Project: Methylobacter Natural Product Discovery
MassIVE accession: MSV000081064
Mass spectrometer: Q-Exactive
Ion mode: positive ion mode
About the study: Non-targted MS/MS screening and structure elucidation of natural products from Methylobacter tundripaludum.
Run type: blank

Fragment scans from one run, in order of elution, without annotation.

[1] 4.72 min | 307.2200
249.182   48.5, 307.224   100.0

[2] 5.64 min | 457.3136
57.070   0.8, 457.313   100.0

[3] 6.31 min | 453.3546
187.036   11.8, 371.163   5.0, 453.355   100.0

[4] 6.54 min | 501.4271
69.045   0.5, 256.264   2.1, 339.228   3.2,
501.428   100.0

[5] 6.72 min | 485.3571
53.988   1.2, 55.055   1.6, 56.975   1.2,
58.045   1.2, 64.978   1.6, 90.977   2.1,
106.086   1.3, 120.912   1.4, 122.072   1.5,
127.101   1.3, 139.096   1.3, 148.914   1.3,
161.199   1.7, 180.006   1.4, 185.030   1.7,
191.029   1.7, 226.202   1.6, 266.106   1.4,
320.009   1.6, 385.711   1.6, 466.941   1.6,
485.358   100.0

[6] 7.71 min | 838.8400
90.977   35.7, 158.964   43.7, 226.951   100.0,
294.938   4.9, 362.926   20.7, 430.913   12.2,
566.888   10.0

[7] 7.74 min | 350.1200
227.035   9.6, 229.014   9.1, 265.154   7.8,
268.061   100.0, 309.087   75.3
